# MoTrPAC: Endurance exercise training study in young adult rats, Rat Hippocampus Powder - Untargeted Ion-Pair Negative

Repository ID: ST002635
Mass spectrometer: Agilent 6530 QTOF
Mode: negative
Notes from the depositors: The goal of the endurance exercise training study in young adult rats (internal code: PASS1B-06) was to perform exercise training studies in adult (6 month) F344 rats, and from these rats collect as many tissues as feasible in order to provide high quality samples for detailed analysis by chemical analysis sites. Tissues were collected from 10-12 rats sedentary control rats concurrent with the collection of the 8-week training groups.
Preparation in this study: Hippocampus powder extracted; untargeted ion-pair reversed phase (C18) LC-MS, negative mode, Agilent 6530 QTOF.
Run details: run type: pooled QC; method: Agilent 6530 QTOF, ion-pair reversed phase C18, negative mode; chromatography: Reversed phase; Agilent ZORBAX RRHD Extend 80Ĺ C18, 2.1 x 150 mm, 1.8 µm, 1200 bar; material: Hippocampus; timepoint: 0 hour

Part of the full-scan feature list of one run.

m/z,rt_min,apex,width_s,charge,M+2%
624.071,8.94,9.6e2,6,-,-
602.090,8.96,2.0e3,10,-,-
619.151,8.96,2.0e3,3,-,-
328.046,8.96,1.1e3,5,-,-
444.146,8.96,1.0e3,10,-,-
1002.171,8.98,2.7e3,4,-,-
974.205,8.98,2.0e3,13,1,-
982.190,8.98,1.5e3,7,-,-
569.178,8.98,1.4e3,5,-,-
733.049,8.98,9.8e2,7,-,-
649.095,8.99,3.9e3,14,1,38
844.358,8.99,2.5e3,11,1,-
802.311,8.99,1.3e3,10,-,-
994.185,8.99,1.1e3,6,-,-
506.156,8.99,9.7e2,7,-,-
1090.757,9.01,1.2e3,6,2,-
306.077,9.03,2.2e3,9,-,-
63.000,9.03,1.1e3,5,-,-
556.145,9.03,1.0e3,7,-,-
652.172,9.04,4.3e3,10,1,18
917.221,9.04,1.8e3,7,1,-
482.102,9.04,1.2e3,9,-,-
63.967,9.04,1.2e3,5,-,-
661.127,9.08,1.3e3,8,-,-
247.057,9.09,2.4e3,6,-,-
275.088,9.09,2.2e3,6,-,-
261.074,9.09,2.1e3,8,-,-
667.065,9.09,1.6e3,13,-,-
1091.754,9.09,9.6e2,12,-,-
1166.274,9.11,2.2e3,7,1,32
669.063,9.11,1.9e3,9,-,-
881.193,9.11,1.5e3,6,-,-
713.071,9.11,1.4e3,11,-,-
1195.789,9.11,1.0e3,6,2,-
573.119,9.11,1.0e3,7,-,-
731.102,9.11,9.6e2,7,-,-
677.091,9.11,9.2e2,6,-,-
609.133,9.11,9.2e2,8,-,-
1007.240,9.13,1.6e3,6,-,-
497.103,9.14,1.6e3,8,-,-
574.122,9.14,1.0e3,6,-,-
739.023,9.14,9.2e2,12,-,-
743.187,9.16,3.5e3,8,1,23
397.038,9.16,1.6e3,5,-,-
1002.173,9.16,1.2e3,5,1,-
949.210,9.16,1.1e3,4,1,-
733.049,9.16,1.0e3,5,-,-
948.200,9.16,1.0e3,6,-,-
739.203,9.18,1.3e3,10,-,-
1148.220,9.18,1.2e3,5,1,-
117.020,9.19,2.6e3,10,-,-
564.066,9.19,9.2e2,6,-,-
1033.215,9.21,4.1e3,6,1,-
865.120,9.23,3.2e3,5,-,-
320.062,9.23,2.9e3,10,-,-
768.128,9.23,2.5e3,6,-,-
769.096,9.23,1.2e3,5,-,-
1099.158,9.23,1.2e3,5,1,-
1071.173,9.23,9.3e2,4,-,-
860.131,9.23,9.1e2,7,-,-
843.135,9.24,2.9e3,5,-,-
557.092,9.24,2.8e3,6,-,-
1077.178,9.24,2.6e3,7,1,-
866.142,9.24,2.5e3,8,1,-
421.065,9.24,2.2e3,6,-,-
415.112,9.24,2.2e3,6,-,-
887.101,9.24,1.8e3,5,-,-
1076.155,9.24,1.7e3,4,-,-
1054.170,9.24,1.6e3,5,-,-
676.064,9.24,1.4e3,4,-,-
1098.136,9.24,1.1e3,4,-,-
1035.213,9.26,3.7e3,4,1,-
236.024,9.26,2.6e3,5,-,-
264.073,9.26,2.2e3,5,-,-
718.148,9.26,1.7e3,7,-,-
888.123,9.26,1.3e3,7,-,-
868.140,9.28,3.7e3,4,1,-
1079.176,9.28,3.4e3,5,-,-
322.046,9.28,2.2e3,5,-,-
1101.157,9.28,1.5e3,5,-,-
890.126,9.28,1.1e3,5,-,-
982.181,9.28,9.7e2,9,-,-
862.125,9.28,9.4e2,5,-,-
859.071,9.29,2.6e3,4,-,-
713.177,9.29,2.5e3,5,-,-
61.989,9.29,2.2e3,7,-,-
717.126,9.29,1.8e3,4,-,-
720.106,9.29,1.6e3,4,-,-
973.119,9.29,9.8e2,8,-,-
798.065,9.31,3.7e3,5,1,-
689.047,9.31,3.4e3,5,-,-
820.046,9.31,2.1e3,4,-,-
711.030,9.31,1.9e3,5,-,-
951.136,9.31,1.1e3,5,-,-
672.008,9.33,3.1e3,4,-,-
934.092,9.33,1.2e3,8,-,-
1175.067,9.34,3.1e3,6,-,-
1177.197,9.34,2.6e3,9,1,-
133.015,9.34,2.3e3,4,-,-
1054.016,9.34,1.5e3,5,1,-
